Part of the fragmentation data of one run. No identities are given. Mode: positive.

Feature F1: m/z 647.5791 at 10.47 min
n	m/z	Intensity
1	233.224	1
2	279.230	1
3	355.342	1
4	359.299	3
5	367.339	5
6	369.352	12
7	371.299	2
8	425.340	1
9	439.349	2
10	535.439	1
11	565.497	1
12	629.590	1
13	645.516	1
14	647.574	100

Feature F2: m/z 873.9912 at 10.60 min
n	m/z	Intensity
1	573.488	24
2	574.487	22
3	575.500	71
4	576.502	100
5	578.523	18
6	599.492	18
7	600.503	74
8	601.512	11
9	602.520	15
10	603.551	10
11	617.644	9
12	786.611	12
13	856.741	51
14	856.824	13

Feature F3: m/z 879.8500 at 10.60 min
n	m/z	Intensity
1	576.508	11
2	577.513	34
3	578.521	71
4	579.526	100
5	580.530	86
6	581.540	20
7	582.542	15
8	603.535	6
9	604.538	37
10	605.542	73
11	606.544	67
12	608.565	3
13	862.784	8
14	877.003	3

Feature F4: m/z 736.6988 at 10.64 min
n	m/z	Intensity
1	88.074	12
2	88.112	67
3	116.146	6
4	184.069	2
5	431.293	3
6	671.578	3
7	701.583	5
8	719.508	7
9	719.725	5
10	736.696	100

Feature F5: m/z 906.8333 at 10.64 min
n	m/z	Intensity
1	576.507	2
2	577.519	2
3	602.523	2
4	603.530	4
5	604.532	9
6	605.540	14
7	606.550	13
8	607.555	12
9	608.567	5
10	609.573	3
11	632.567	2
12	633.573	3
13	889.811	3
14	906.834	100

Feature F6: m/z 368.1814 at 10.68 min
n	m/z	Intensity
1	88.112	100
2	89.116	43
3	90.119	12
4	159.112	5
5	160.126	7
6	161.134	5
7	186.129	4
8	190.162	4
9	243.219	4

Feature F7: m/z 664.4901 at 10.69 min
n	m/z	Intensity
1	243.215	4
2	369.353	100
3	439.204	5
4	440.204	7
5	495.262	7
6	495.280	4
7	496.272	37
8	551.323	5
9	551.342	6
10	552.329	26
11	607.404	3
12	608.390	51
13	629.545	10
14	647.562	7

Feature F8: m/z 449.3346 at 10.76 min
n	m/z	Intensity
1	59.063	33
2	102.126	2
3	171.148	5
4	449.338	100

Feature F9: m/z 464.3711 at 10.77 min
n	m/z	Intensity
1	74.098	47
2	88.111	5
3	88.122	3
4	102.125	6
5	429.085	3
6	429.098	5
7	429.389	3
8	446.371	3
9	464.372	100

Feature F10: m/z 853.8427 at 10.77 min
n	m/z	Intensity
1	551.504	34
2	552.507	61
3	579.535	52
4	580.539	100
5	608.566	5

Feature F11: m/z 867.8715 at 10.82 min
n	m/z	Intensity
1	253.253	5
2	254.257	2
3	566.524	3
4	578.690	3
5	579.534	78
6	580.538	100
7	581.924	2
8	582.120	6
9	582.481	13
10	594.554	4
11	865.051	4

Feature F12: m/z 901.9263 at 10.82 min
n	m/z	Intensity
1	576.503	4
2	578.515	4
3	599.505	11
4	600.501	13
5	601.522	55
6	602.521	100
7	602.617	8
8	603.531	32
9	604.536	73
10	866.727	5
11	883.759	6
12	884.767	24
13	884.865	7
14	901.918	12

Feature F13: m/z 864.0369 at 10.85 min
n	m/z	Intensity
1	563.496	6
2	563.539	47
3	564.542	88
4	566.530	9
5	577.511	8
6	577.538	6
7	578.528	20
8	589.555	45
9	590.559	100
10	592.580	4
11	605.532	6
12	828.864	6
13	846.795	21
14	846.823	10

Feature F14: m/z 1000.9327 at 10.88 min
n	m/z	Intensity
1	88.114	82
2	350.345	8
3	579.535	52
4	689.655	29
5	866.805	75
6	873.811	13
7	899.751	26
8	899.789	13
9	940.750	33
10	961.799	20
11	965.964	14
12	983.049	20
13	983.851	100
14	983.888	48

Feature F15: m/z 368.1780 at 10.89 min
n	m/z	Intensity
1	88.112	100
2	89.116	58
3	90.116	9
4	102.126	7
5	149.133	4
6	205.196	4
7	243.213	6
8	247.240	6
9	261.255	4
10	273.257	6
11	273.273	3
12	287.264	4
13	301.286	4
14	368.183	12

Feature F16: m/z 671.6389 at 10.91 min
n	m/z	Intensity
1	148.121	2
2	303.228	3
3	369.350	21
4	370.354	76
5	371.359	100
6	372.363	40
7	671.643	52

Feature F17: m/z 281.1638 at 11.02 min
n	m/z	Intensity
1	121.029	5
2	122.032	4
3	123.034	3
4	149.023	48
5	150.026	100
6	151.029	94
7	205.084	3
8	206.090	8
9	207.091	20
10	281.165	25

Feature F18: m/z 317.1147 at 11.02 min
n	m/z	Intensity
1	102.129	3
2	256.952	4
3	256.970	3
4	257.243	7
5	300.259	2
6	317.115	100

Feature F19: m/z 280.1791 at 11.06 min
n	m/z	Intensity
1	121.028	4
2	122.032	3
3	149.023	100
4	150.026	100
5	205.086	7
6	206.090	21

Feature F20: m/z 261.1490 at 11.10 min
n	m/z	Intensity
1	81.071	11
2	98.978	100
3	99.979	25
4	131.084	29
5	200.064	9
6	243.118	30
7	261.151	46

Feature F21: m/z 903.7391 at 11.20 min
n	m/z	Intensity
1	339.290	2
2	575.477	1
3	601.519	4
4	602.521	10
5	603.534	37
6	604.536	72
7	605.554	6
8	606.554	11
9	630.552	5
10	886.775	4
11	886.813	3
12	886.963	2
13	903.733	100

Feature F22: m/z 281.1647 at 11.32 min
n	m/z	Intensity
1	121.028	4
2	122.033	2
3	123.032	3
4	149.023	53
5	150.026	71
6	151.028	100
7	205.086	4
8	206.088	8
9	207.091	23
10	281.166	33

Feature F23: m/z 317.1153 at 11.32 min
n	m/z	Intensity
1	88.114	2
2	89.119	2
3	128.947	1
4	256.961	3
5	256.978	3
6	257.255	8
7	264.232	2
8	299.157	3
9	317.113	100

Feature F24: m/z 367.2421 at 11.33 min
n	m/z	Intensity
1	88.113	100
2	89.116	35
3	322.311	3

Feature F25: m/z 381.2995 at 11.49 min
n	m/z	Intensity
1	60.082	3
2	102.128	100
3	103.131	45

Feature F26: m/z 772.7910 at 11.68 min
n	m/z	Intensity
1	111.115	1
2	184.073	6
3	279.231	3
4	293.248	2
5	298.275	3
6	447.409	3
7	475.521	26
8	492.546	2
9	571.622	3
10	671.569	3
11	755.580	2
12	755.613	2
13	755.762	54
14	772.792	100

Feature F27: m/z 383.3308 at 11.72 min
n	m/z	Intensity
1	301.142	98
2	383.331	100

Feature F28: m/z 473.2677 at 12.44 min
n	m/z	Intensity
1	59.063	12
2	88.113	4
3	226.997	1
4	301.140	2
5	301.155	1
6	357.147	3
7	412.961	1
8	413.265	24
9	414.279	2
10	415.269	1
11	473.265	100

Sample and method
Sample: method: positive mode; run type: pooled QC
Data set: Metabolomics Workbench ST000753 - GNPS - Comparison of the metabolome and lipidome of wild type and mdx/mTR mice
